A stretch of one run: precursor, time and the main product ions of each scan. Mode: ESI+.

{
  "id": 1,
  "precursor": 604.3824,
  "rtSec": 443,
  "mzs": [587.092, 586.171, 585.279, 544.349, 542.228, 526.278, 524.260, 508.258, 506.286, 506.058, 490.252, 462.165, 408.178, 407.214, 395.227, 393.179, 379.161, 359.280, 323.215, 322.991, 322.158, 209.186],
  "intensities": [0.09, 0.07, 0.07, 0.09, 0.12, 0.17, 0.10, 0.07, 0.14, 0.07, 0.06, 0.09, 0.21, 0.87, 0.19, 0.17, 0.08, 0.10, 0.12, 0.13, 1.00, 0.21]
}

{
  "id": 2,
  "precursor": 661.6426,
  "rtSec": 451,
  "mzs": [645.198, 644.249, 643.336, 633.322, 630.362, 629.237, 626.151, 625.221, 619.326, 618.283, 617.331, 615.212, 611.268, 601.381, 600.206, 599.225, 586.375, 585.248, 571.274, 557.302, 551.276, 495.290],
  "intensities": [0.17, 0.19, 0.48, 0.14, 0.14, 0.23, 0.09, 0.11, 0.08, 0.29, 1.00, 0.11, 0.09, 0.13, 0.07, 0.10, 0.11, 0.23, 0.12, 0.07, 0.25, 0.11]
}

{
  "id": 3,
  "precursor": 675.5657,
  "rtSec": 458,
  "mzs": [659.349, 658.293, 657.359, 648.481, 647.335, 639.325, 633.295, 632.330, 631.338, 630.446, 629.375, 614.282, 613.336, 611.325, 604.382, 603.381, 586.384, 585.330, 534.297, 528.305, 500.317, 415.301],
  "intensities": [0.05, 0.20, 0.58, 0.04, 0.14, 0.08, 0.09, 0.28, 1.00, 0.06, 0.12, 0.03, 0.16, 0.03, 0.03, 0.09, 0.07, 0.25, 0.05, 0.05, 0.03, 0.06]
}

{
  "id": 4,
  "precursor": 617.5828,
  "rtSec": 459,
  "mzs": [599.181, 504.259, 422.223, 421.217, 410.197, 409.226, 394.208, 393.927, 393.251, 392.712, 392.444, 323.143, 322.145, 321.398, 296.193, 294.177, 210.144, 209.076, 181.116],
  "intensities": [0.03, 0.06, 0.15, 1.00, 0.02, 0.15, 0.05, 0.02, 0.25, 0.06, 0.03, 0.25, 0.97, 0.03, 0.10, 0.06, 0.03, 0.21, 0.05]
}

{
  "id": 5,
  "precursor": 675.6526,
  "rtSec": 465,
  "mzs": [659.401, 658.279, 657.350, 648.385, 647.426, 639.332, 633.382, 632.293, 631.303, 630.319, 629.384, 614.281, 613.334, 604.336, 603.270, 587.288, 586.377, 585.316, 535.324, 528.333, 500.285, 415.282],
  "intensities": [0.06, 0.22, 0.69, 0.06, 0.12, 0.08, 0.09, 0.34, 1.00, 0.05, 0.15, 0.04, 0.14, 0.04, 0.07, 0.03, 0.08, 0.27, 0.04, 0.10, 0.05, 0.04]
}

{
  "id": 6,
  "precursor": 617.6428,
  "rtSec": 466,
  "mzs": [599.246, 598.208, 530.178, 517.864, 505.229, 504.176, 422.207, 421.225, 410.162, 409.235, 405.077, 394.224, 393.883, 393.229, 323.149, 322.092, 296.191, 294.950, 294.066, 210.032, 209.090, 181.080],
  "intensities": [0.06, 0.03, 0.03, 0.03, 0.03, 0.05, 0.20, 1.00, 0.03, 0.18, 0.03, 0.11, 0.05, 0.35, 0.22, 0.96, 0.05, 0.04, 0.13, 0.03, 0.17, 0.08]
}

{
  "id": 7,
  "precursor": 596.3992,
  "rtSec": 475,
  "mzs": [585.936, 580.279, 579.149, 578.227, 577.176, 562.131, 559.253, 548.893, 543.073, 537.266, 533.284, 518.132, 511.128, 509.203, 508.157, 489.299, 479.168, 420.149, 419.280, 394.228, 377.214, 298.084],
  "intensities": [0.05, 0.09, 0.24, 1.00, 0.32, 0.08, 0.11, 0.05, 0.05, 0.17, 0.13, 0.14, 0.06, 0.12, 0.07, 0.08, 0.10, 0.06, 0.10, 0.10, 0.10, 0.07]
}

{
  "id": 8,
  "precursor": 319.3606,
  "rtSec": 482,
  "mzs": [302.092, 301.116, 284.101, 283.090, 275.167, 268.219, 268.037, 267.040, 265.095, 257.125, 255.173, 250.113, 249.023, 232.061, 231.067, 229.070, 221.120, 217.070, 205.065, 203.016, 189.029, 169.041],
  "intensities": [0.20, 1.00, 0.12, 0.91, 0.02, 0.03, 0.03, 0.17, 0.14, 0.09, 0.07, 0.02, 0.07, 0.03, 0.38, 0.04, 0.02, 0.09, 0.07, 0.04, 0.02, 0.02]
}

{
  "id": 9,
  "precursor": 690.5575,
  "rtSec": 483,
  "mzs": [674.115, 673.110, 672.144, 671.171, 656.124, 655.122, 654.110, 648.117, 636.145, 630.045, 628.138, 604.116, 603.008, 602.088, 374.019, 373.044, 372.035, 356.077, 355.048, 354.013, 300.947],
  "intensities": [0.09, 0.38, 1.00, 0.03, 0.06, 0.12, 0.26, 0.03, 0.03, 0.03, 0.04, 0.02, 0.02, 0.08, 0.06, 0.20, 0.08, 0.03, 0.03, 0.04, 0.02]
}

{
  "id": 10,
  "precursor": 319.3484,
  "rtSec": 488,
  "mzs": [302.079, 301.085, 284.107, 283.109, 267.045, 266.118, 265.101, 258.180, 257.104, 255.139, 249.042, 232.085, 231.069, 217.102, 215.031, 205.058, 203.143, 187.027],
  "intensities": [0.18, 1.00, 0.19, 0.81, 0.13, 0.04, 0.11, 0.03, 0.09, 0.05, 0.12, 0.05, 0.34, 0.09, 0.02, 0.04, 0.04, 0.04]
}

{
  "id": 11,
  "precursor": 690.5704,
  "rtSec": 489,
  "mzs": [674.103, 673.094, 672.116, 671.185, 670.250, 656.140, 655.117, 654.154, 648.166, 646.142, 630.126, 629.104, 628.095, 603.102, 602.059, 578.043, 374.049, 373.015, 372.061, 371.072, 355.041, 354.048],
  "intensities": [0.08, 0.45, 1.00, 0.04, 0.04, 0.06, 0.16, 0.31, 0.04, 0.04, 0.03, 0.03, 0.05, 0.05, 0.07, 0.03, 0.09, 0.27, 0.09, 0.03, 0.03, 0.06]
}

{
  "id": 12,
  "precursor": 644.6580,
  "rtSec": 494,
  "mzs": [627.287, 626.282, 608.320, 585.294, 584.270, 567.333, 566.287, 564.327, 548.232, 497.344, 484.147, 481.311, 480.295, 479.269, 478.295, 437.270, 420.218, 419.280, 393.248, 375.282, 359.229, 319.222],
  "intensities": [0.08, 0.11, 0.07, 0.07, 0.27, 0.05, 0.12, 0.06, 0.06, 0.11, 0.04, 0.05, 0.25, 1.00, 0.04, 0.11, 0.18, 0.72, 0.05, 0.05, 0.05, 0.07]
}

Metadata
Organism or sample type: Fungi
Instrument: amaZon X
Preparation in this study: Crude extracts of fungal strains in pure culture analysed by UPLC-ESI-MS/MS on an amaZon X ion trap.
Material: crude extract of pure fungal culture
Method: UPLC-ESI-MS/MS, amaZon X
Setting: root endosphere isolate
Project: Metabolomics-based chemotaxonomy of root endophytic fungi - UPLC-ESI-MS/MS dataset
